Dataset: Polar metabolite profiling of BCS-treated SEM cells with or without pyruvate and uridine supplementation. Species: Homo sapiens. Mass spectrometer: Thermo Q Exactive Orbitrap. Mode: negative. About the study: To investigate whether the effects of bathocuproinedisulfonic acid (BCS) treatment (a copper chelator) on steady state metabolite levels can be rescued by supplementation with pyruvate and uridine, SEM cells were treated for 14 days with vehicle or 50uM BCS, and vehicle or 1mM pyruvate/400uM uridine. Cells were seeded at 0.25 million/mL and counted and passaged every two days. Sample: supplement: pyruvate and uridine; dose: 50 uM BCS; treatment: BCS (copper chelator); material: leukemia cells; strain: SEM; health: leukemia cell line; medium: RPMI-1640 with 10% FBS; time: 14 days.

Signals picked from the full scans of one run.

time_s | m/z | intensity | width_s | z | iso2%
529 | 353.053 | 3.3e5 | 13 | - | -
529 | 157.087 | 3.3e5 | 32 | - | -
529 | 227.202 | 3.2e5 | 34 | 1 | -
529 | 364.069 | 2.3e5 | 13 | - | -
529 | 264.160 | 1.7e5 | 31 | 1 | -
529 | 159.066 | 1.6e5 | 41 | - | -
529 | 254.015 | 1.2e5 | 23 | - | -
529 | 413.057 | 1.0e5 | 9 | - | -
529 | 165.002 | 9.8e4 | 10 | - | -
529 | 399.042 | 8.8e4 | 27 | - | -
529 | 173.045 | 8.2e4 | 29 | - | -
529 | 135.971 | 8.1e4 | 30 | - | -
529 | 135.045 | 7.9e4 | 23 | - | -
529 | 145.087 | 7.2e4 | 24 | - | -
529 | 363.073 | 7.0e4 | 10 | - | -
529 | 112.999 | 6.7e4 | 12 | - | -
529 | 223.134 | 6.4e4 | 19 | - | -
529 | 303.035 | 6.3e4 | 10 | - | -
529 | 466.988 | 5.6e4 | 32 | - | -
529 | 462.994 | 5.5e4 | 7 | - | -
529 | 307.212 | 5.3e4 | 35 | - | -
530 | 265.056 | 1.7e5 | 13 | - | -
530 | 332.076 | 5.3e5 | 16 | - | -
530 | 165.019 | 4.3e5 | 36 | - | -
530 | 155.000 | 2.4e5 | 32 | - | -
530 | 435.078 | 2.0e5 | 13 | 1 | -
530 | 321.046 | 1.9e5 | 39 | - | -
530 | 419.068 | 1.8e5 | 26 | - | -
530 | 154.062 | 1.6e5 | 15 | - | -
530 | 187.061 | 1.2e5 | 9 | - | -
530 | 137.036 | 1.0e5 | 30 | - | -
530 | 92.022 | 1.0e5 | 29 | - | -
530 | 122.033 | 7.5e4 | 24 | - | -
530 | 405.048 | 6.3e4 | 9 | - | -
530 | 313.004 | 5.9e4 | 9 | - | -
530 | 126.020 | 5.8e4 | 6 | - | -
530 | 545.080 | 5.5e4 | 12 | - | -
531 | 401.057 | 7.3e5 | 32 | 1 | -
531 | 448.122 | 1.1e5 | 9 | - | -
532 | 439.148 | 9.1e5 | 9 | 1 | 2
532 | 347.026 | 7.6e5 | 23 | 1 | -
532 | 101.061 | 3.5e5 | 32 | - | -
532 | 148.033 | 3.4e5 | 29 | - | -
532 | 74.991 | 2.1e5 | 30 | - | -
532 | 88.988 | 2.0e5 | 30 | - | -
532 | 242.080 | 1.1e5 | 9 | - | -
532 | 221.030 | 1.1e5 | 23 | - | -
532 | 281.015 | 8.3e4 | 18 | - | -
532 | 129.024 | 7.7e4 | 20 | - | -
532 | 127.040 | 6.6e4 | 9 | - | -
532 | 167.038 | 6.4e4 | 24 | - | -
532 | 372.067 | 5.9e4 | 32 | - | -
532 | 356.057 | 5.5e4 | 12 | - | -
532 | 421.043 | 5.3e4 | 4 | - | -
533 | 318.096 | 5.0e5 | 9 | 1 | -
533 | 430.112 | 6.6e4 | 7 | - | -
533 | 292.072 | 6.1e4 | 10 | - | -
533 | 171.006 | 8.2e5 | 10 | - | -
533 | 92.047 | 3.1e5 | 7 | - | -
533 | 163.073 | 2.8e5 | 13 | - | -
533 | 256.095 | 2.3e5 | 9 | - | -
533 | 197.022 | 1.5e5 | 9 | - | -
533 | 130.998 | 1.0e5 | 26 | - | -
533 | 458.902 | 9.7e4 | 12 | - | -
533 | 200.986 | 7.5e4 | 24 | - | -
533 | 109.041 | 5.4e4 | 7 | - | -
533 | 229.083 | 5.3e4 | 7 | - | -
534 | 341.073 | 1.6e5 | 4 | - | -
535 | 349.059 | 9.0e5 | 4 | - | -
535 | 171.139 | 5.0e5 | 33 | - | -
535 | 390.036 | 2.8e5 | 10 | - | -
535 | 193.024 | 2.4e5 | 12 | - | -
535 | 278.998 | 2.1e5 | 4 | - | -
535 | 249.149 | 1.7e5 | 31 | - | -
535 | 339.057 | 1.6e5 | 7 | 1 | -
535 | 96.977 | 1.5e5 | 30 | - | -
535 | 432.024 | 1.3e5 | 4 | - | -
535 | 249.170 | 1.0e5 | 27 | - | -
535 | 383.985 | 9.7e4 | 10 | - | -
535 | 250.144 | 8.4e4 | 25 | - | -
535 | 241.145 | 8.3e4 | 32 | - | -
535 | 263.041 | 7.9e4 | 4 | - | -
535 | 407.027 | 7.6e4 | 7 | - | -
535 | 461.075 | 7.5e4 | 7 | - | -
535 | 319.048 | 7.2e4 | 4 | - | -
535 | 278.002 | 7.0e4 | 4 | - | -
535 | 321.014 | 6.9e4 | 6 | - | -
535 | 397.063 | 6.4e4 | 7 | - | -
535 | 327.033 | 6.4e4 | 6 | - | -
535 | 453.014 | 6.3e4 | 4 | - | -
535 | 316.035 | 6.1e4 | 6 | - | -
535 | 431.030 | 5.9e4 | 7 | - | -
536 | 664.119 | 1.0e6 | 9 | 1 | 8
536 | 348.062 | 1.7e5 | 6 | - | -
536 | 347.043 | 1.4e5 | 6 | - | -
536 | 409.008 | 9.4e4 | 6 | - | -
536 | 369.004 | 5.7e4 | 13 | - | -
536 | 391.032 | 1.1e6 | 12 | - | -
536 | 119.035 | 1.1e6 | 10 | - | -
536 | 201.021 | 6.1e5 | 6 | - | -
536 | 199.170 | 6.0e5 | 32 | - | -
536 | 392.052 | 5.9e5 | 4 | - | -
536 | 357.027 | 5.5e5 | 10 | - | -
536 | 390.048 | 4.5e5 | 6 | - | -
536 | 432.127 | 4.2e5 | 7 | 1 | -
536 | 245.030 | 4.0e5 | 12 | - | -
536 | 220.179 | 3.7e5 | 32 | - | -
536 | 239.060 | 2.6e5 | 33 | - | -
536 | 210.034 | 2.5e5 | 10 | - | -
536 | 361.022 | 2.4e5 | 4 | - | -
536 | 305.051 | 2.3e5 | 4 | - | -
536 | 277.943 | 2.3e5 | 6 | - | -
536 | 615.183 | 1.6e5 | 6 | 1 | -
536 | 557.144 | 1.5e5 | 4 | - | -
536 | 389.053 | 1.4e5 | 4 | - | -
536 | 607.938 | 1.3e5 | 4 | - | -
536 | 331.555 | 1.1e5 | 9 | - | -
536 | 506.096 | 1.0e5 | 6 | - | -
536 | 269.248 | 9.2e4 | 19 | - | -
536 | 288.917 | 9.2e4 | 10 | - | -
536 | 241.181 | 8.9e4 | 3 | - | -
536 | 356.030 | 8.6e4 | 7 | - | -
536 | 321.080 | 8.5e4 | 4 | - | -
536 | 275.092 | 7.9e4 | 16 | - | -
536 | 506.039 | 7.8e4 | 9 | - | -
536 | 272.007 | 7.7e4 | 3 | - | -
536 | 479.085 | 7.6e4 | 4 | - | -
536 | 322.981 | 7.4e4 | 4 | - | -
536 | 603.082 | 7.4e4 | 4 | - | -
537 | 381.110 | 1.8e5 | 6 | - | -
537 | 362.052 | 6.7e4 | 15 | - | -
538 | 192.023 | 1.2e6 | 13 | - | -
538 | 182.009 | 9.2e5 | 10 | - | -
538 | 102.019 | 6.6e5 | 39 | - | -
538 | 437.020 | 3.8e5 | 37 | - | -
538 | 608.161 | 3.0e5 | 6 | 1 | -
538 | 233.030 | 2.9e5 | 29 | - | -
538 | 286.919 | 2.7e5 | 7 | - | -
538 | 284.267 | 2.2e5 | 33 | - | -
538 | 454.156 | 2.0e5 | 10 | - | -
538 | 436.024 | 1.7e5 | 4 | - | -
538 | 514.019 | 1.3e5 | 4 | - | -
539 | 457.090 | 5.6e4 | 16 | - | -
539 | 86.000 | 1.1e6 | 4 | - | -
539 | 302.035 | 4.0e5 | 9 | - | -
539 | 343.042 | 3.8e5 | 6 | - | -
539 | 487.200 | 3.3e5 | 4 | - | -
539 | 311.168 | 2.7e5 | 4 | - | -
539 | 532.062 | 2.3e5 | 4 | - | -
539 | 339.200 | 2.3e5 | 4 | - | -
541 | 456.086 | 3.7e5 | 19 | - | -
541 | 366.040 | 2.8e5 | 4 | - | -
542 | 499.050 | 1.9e5 | 9 | - | -
542 | 521.034 | 7.3e4 | 9 | - | -
542 | 354.996 | 6.3e4 | 13 | - | -
542 | 459.090 | 5.9e4 | 19 | - | -
542 | 624.068 | 5.5e4 | 7 | - | -
542 | 271.004 | 9.6e5 | 13 | - | -
542 | 257.981 | 8.7e5 | 4 | - | -
542 | 306.985 | 8.3e5 | 4 | - | -
542 | 386.066 | 7.7e5 | 10 | 1 | -
542 | 364.991 | 5.7e5 | 4 | - | -
542 | 409.043 | 5.0e5 | 4 | - | -
542 | 349.042 | 4.0e5 | 4 | - | -
542 | 335.078 | 3.3e5 | 4 | - | -
543 | 322.021 | 8.8e5 | 16 | - | -
543 | 175.965 | 8.4e5 | 7 | - | -
543 | 249.022 | 6.6e5 | 7 | - | -
543 | 353.993 | 6.6e5 | 11 | - | -
543 | 350.049 | 5.1e5 | 4 | - | -
543 | 84.993 | 4.9e5 | 7 | - | -
545 | 408.007 | 9.5e4 | 19 | - | -
545 | 358.996 | 8.4e4 | 13 | - | -
545 | 534.075 | 5.6e4 | 15 | - | -
545 | 73.029 | 9.6e5 | 9 | - | -
545 | 88.012 | 7.0e5 | 9 | - | -
546 | 351.012 | 2.5e5 | 25 | 1 | -
546 | 498.042 | 7.0e4 | 18 | - | -
546 | 417.045 | 6.7e4 | 12 | - | -
546 | 83.014 | 1.1e6 | 38 | - | -
546 | 234.991 | 6.2e5 | 6 | - | -
546 | 489.067 | 3.5e5 | 4 | - | -
546 | 394.016 | 3.5e5 | 4 | - | -
548 | 351.116 | 1.1e5 | 9 | - | -
548 | 471.069 | 8.6e4 | 9 | - | -
548 | 323.024 | 5.8e4 | 15 | - | -
548 | 478.068 | 5.6e4 | 22 | - | -
548 | 522.087 | 6.6e5 | 10 | 1 | -
549 | 377.005 | 7.0e4 | 28 | - | -
549 | 390.016 | 5.5e4 | 29 | - | -
549 | 346.056 | 9.8e5 | 6 | 1 | -
551 | 334.076 | 8.2e5 | 43 | - | -
551 | 157.014 | 7.6e5 | 28 | - | -
551 | 233.030 | 4.1e5 | 4 | - | -
552 | 533.059 | 7.0e5 | 6 | - | -
552 | 551.068 | 2.5e5 | 6 | - | -
552 | 392.064 | 2.2e5 | 6 | - | -
552 | 532.062 | 2.0e5 | 6 | - | -
552 | 390.049 | 1.9e5 | 4 | - | -
552 | 330.981 | 7.4e4 | 4 | - | -
